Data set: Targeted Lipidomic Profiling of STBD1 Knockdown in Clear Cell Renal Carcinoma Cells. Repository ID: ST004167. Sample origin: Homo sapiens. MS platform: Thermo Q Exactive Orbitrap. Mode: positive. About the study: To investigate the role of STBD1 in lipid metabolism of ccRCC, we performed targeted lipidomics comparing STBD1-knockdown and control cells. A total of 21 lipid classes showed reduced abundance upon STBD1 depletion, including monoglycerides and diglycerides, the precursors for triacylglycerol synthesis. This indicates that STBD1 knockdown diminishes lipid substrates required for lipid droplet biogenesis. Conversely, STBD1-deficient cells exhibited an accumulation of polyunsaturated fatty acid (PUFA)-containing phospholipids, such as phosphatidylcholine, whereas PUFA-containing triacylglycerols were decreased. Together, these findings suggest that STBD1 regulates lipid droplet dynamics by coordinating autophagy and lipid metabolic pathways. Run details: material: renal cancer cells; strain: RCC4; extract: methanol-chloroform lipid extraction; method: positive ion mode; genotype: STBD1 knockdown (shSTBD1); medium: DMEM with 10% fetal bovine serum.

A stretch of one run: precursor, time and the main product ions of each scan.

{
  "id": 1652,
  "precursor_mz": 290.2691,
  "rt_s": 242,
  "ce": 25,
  "m_z": [100.9660, 130.1240, 242.2472, 274.8337, 290.2684],
  "ab": [43, 50, 90, 58, 999]
}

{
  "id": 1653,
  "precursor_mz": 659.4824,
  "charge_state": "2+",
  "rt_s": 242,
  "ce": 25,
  "m_z": [82.1252, 89.0603, 97.4827, 128.3624, 133.0863, 139.5772, 159.8343, 165.0614, 177.1124, 179.1828, 272.3846, 520.8203, 1001.1113],
  "ab": [266, 999, 797, 246, 922, 259, 248, 238, 388, 232, 254, 281, 343]
}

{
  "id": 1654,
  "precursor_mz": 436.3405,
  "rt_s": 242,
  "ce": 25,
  "m_z": [79.2121, 81.4096, 90.2374, 94.8365, 97.4840, 282.4294, 365.6123],
  "ab": [237, 275, 268, 229, 999, 290, 248]
}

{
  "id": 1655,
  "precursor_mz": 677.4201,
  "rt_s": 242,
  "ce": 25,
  "m_z": [97.1018, 160.0427, 172.0020, 176.0710, 217.0639, 220.0426, 335.1066, 438.0883, 481.1172, 500.3746],
  "ab": [380, 860, 245, 364, 999, 548, 568, 271, 258, 663]
}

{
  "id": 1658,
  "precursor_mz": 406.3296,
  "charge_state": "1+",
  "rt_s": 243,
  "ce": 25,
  "m_z": [85.0140, 99.0152, 360.3235, 387.7047, 406.3283],
  "ab": [69, 81, 995, 87, 999]
}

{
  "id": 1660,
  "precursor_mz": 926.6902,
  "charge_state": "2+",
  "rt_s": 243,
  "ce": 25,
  "m_z": [76.0899, 87.0447, 91.4760, 97.4796, 97.4861, 97.9561, 99.0810, 101.0965, 108.0865, 115.0756, 117.0913, 157.1223, 159.1384, 175.1328, 233.1750, 788.2007],
  "ab": [82, 278, 106, 204, 195, 79, 271, 149, 209, 514, 999, 234, 159, 677, 278, 102]
}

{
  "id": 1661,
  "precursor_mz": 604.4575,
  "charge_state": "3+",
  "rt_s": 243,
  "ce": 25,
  "m_z": [97.4832, 115.0755, 117.0913, 123.4718, 135.5865, 163.4655, 175.1325, 182.8387, 347.3674, 482.4713, 567.7665, 1191.6753, 1743.5454],
  "ab": [999, 268, 371, 216, 193, 200, 256, 192, 219, 241, 247, 243, 313]
}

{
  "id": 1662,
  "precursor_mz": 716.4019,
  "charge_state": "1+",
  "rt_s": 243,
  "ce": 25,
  "m_z": [78.5522, 90.7164, 97.4822, 98.0056, 105.1952, 119.0859, 120.5382],
  "ab": [65, 75, 142, 69, 70, 999, 73]
}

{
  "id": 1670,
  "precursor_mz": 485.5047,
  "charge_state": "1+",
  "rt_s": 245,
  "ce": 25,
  "m_z": [256.2635, 485.5049],
  "ab": [999, 141]
}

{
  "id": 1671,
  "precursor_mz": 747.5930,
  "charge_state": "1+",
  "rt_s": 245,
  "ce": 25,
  "m_z": [78.0477, 83.0609, 83.0662, 290.8721, 407.2938, 425.6698, 481.3328, 747.5925],
  "ab": [9, 14, 48, 10, 25, 10, 23, 999]
}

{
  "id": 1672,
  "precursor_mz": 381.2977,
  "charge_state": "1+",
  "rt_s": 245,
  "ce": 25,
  "m_z": [97.4799, 108.4668, 126.3818, 381.2983],
  "ab": [469, 195, 171, 999]
}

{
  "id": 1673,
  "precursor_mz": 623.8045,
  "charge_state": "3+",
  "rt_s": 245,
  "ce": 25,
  "m_z": [84.1747, 87.0446, 97.4820, 99.0806, 101.0965, 108.0861, 111.8441, 115.0758, 117.0915, 122.2149, 137.1072, 157.1226, 166.1273, 175.1329, 233.1759, 262.1955, 267.3574, 407.2967, 652.0587, 772.9835, 773.1390, 1179.5992, 1474.4592],
  "ab": [159, 456, 999, 211, 235, 541, 168, 232, 942, 159, 285, 282, 244, 812, 579, 173, 169, 174, 192, 180, 192, 207, 224]
}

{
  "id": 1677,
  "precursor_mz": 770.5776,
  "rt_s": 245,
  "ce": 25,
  "m_z": [75.0668, 184.0744, 187.0689, 191.9842, 319.8109, 359.7519, 379.3173, 407.8434, 422.7310, 522.6262, 584.5146, 742.9424, 770.5770],
  "ab": [26, 59, 31, 28, 29, 32, 30, 34, 35, 28, 34, 30, 999]
}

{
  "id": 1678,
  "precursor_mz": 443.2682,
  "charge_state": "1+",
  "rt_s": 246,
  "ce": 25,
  "m_z": [81.0225, 138.0186, 138.8592, 305.2896, 323.2263, 341.2370, 359.2470, 364.2490, 397.2628, 398.7036],
  "ab": [139, 131, 126, 117, 345, 999, 303, 122, 225, 120]
}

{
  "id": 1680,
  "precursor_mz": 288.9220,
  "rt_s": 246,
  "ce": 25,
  "m_z": [90.9773, 95.9447, 186.9119, 220.9347, 271.1694],
  "ab": [999, 22, 36, 395, 23]
}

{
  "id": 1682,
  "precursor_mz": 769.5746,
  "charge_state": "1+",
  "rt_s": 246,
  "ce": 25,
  "m_z": [88.0620, 133.0879, 329.2411, 429.2807, 463.3193, 738.6624, 769.5743],
  "ab": [9, 10, 61, 18, 31, 14, 999]
}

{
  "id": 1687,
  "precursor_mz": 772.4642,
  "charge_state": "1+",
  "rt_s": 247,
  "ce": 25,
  "m_z": [119.0858, 162.1946, 184.0735],
  "ab": [999, 202, 818]
}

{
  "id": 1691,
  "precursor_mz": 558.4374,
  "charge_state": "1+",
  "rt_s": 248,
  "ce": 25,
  "m_z": [88.0763, 256.2635, 558.4371],
  "ab": [12, 503, 999]
}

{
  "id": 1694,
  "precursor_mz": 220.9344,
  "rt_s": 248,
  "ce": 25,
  "m_z": [90.9773, 94.3489, 97.4835, 102.1834],
  "ab": [999, 55, 102, 58]
}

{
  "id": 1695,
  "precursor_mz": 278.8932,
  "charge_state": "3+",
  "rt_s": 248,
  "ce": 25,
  "m_z": [80.9486, 95.0862, 97.4817, 121.1014, 149.0238, 210.9055, 244.1439, 250.9157, 275.4590, 306.0896, 482.3675],
  "ab": [999, 71, 239, 62, 109, 52, 50, 55, 49, 48, 61]
}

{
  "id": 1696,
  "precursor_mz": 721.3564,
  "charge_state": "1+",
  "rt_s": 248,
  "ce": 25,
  "m_z": [115.0752, 200.9178, 204.0079, 624.0767, 721.3566],
  "ab": [31, 31, 29, 29, 999]
}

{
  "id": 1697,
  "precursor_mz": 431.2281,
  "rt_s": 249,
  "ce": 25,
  "m_z": [90.9774, 129.0549, 158.9642, 230.9378, 346.0596],
  "ab": [831, 999, 755, 693, 699]
}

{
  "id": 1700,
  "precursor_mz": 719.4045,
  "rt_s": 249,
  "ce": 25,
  "m_z": [119.0860, 120.0891, 213.9796, 323.8900, 413.1285, 416.7680, 434.6612, 483.1938, 517.6986, 580.7639],
  "ab": [999, 387, 133, 141, 148, 133, 172, 154, 150, 473]
}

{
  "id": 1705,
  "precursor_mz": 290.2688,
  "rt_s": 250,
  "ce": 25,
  "m_z": [90.9771, 122.0811, 242.2480, 290.2679],
  "ab": [83, 49, 106, 999]
}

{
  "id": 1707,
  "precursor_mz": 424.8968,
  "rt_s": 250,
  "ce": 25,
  "m_z": [75.9455, 90.9772, 220.9351, 256.8783, 288.9241],
  "ab": [247, 963, 999, 243, 291]
}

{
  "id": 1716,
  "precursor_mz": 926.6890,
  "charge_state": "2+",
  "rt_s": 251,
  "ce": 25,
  "m_z": [76.0561, 87.0446, 97.4845, 99.0809, 101.0966, 108.0863, 115.0757, 117.0914, 118.8556, 119.6788, 126.1880, 137.1073, 157.1222, 170.2377, 175.1329, 204.1552, 233.1745, 285.0563, 291.2180, 309.2267, 349.2582, 405.6188, 582.6452, 619.8901, 1166.9302],
  "ab": [63, 375, 271, 274, 162, 171, 437, 999, 67, 75, 61, 139, 220, 66, 637, 82, 443, 73, 142, 84, 97, 72, 70, 88, 82]
}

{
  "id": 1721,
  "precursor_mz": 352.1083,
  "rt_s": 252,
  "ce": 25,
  "m_z": [77.9087, 102.1282, 103.8995],
  "ab": [75, 999, 68]
}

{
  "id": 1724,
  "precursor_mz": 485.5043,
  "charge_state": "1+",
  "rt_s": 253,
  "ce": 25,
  "m_z": [228.2322, 256.2634, 284.2942, 485.5040],
  "ab": [31, 999, 31, 170]
}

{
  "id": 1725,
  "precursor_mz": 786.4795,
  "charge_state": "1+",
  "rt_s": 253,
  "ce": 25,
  "m_z": [88.1127, 119.0859],
  "ab": [999, 34]
}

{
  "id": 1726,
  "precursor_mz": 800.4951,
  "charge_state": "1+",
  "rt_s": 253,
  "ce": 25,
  "m_z": [85.1019, 102.1282, 119.0859],
  "ab": [24, 999, 117]
}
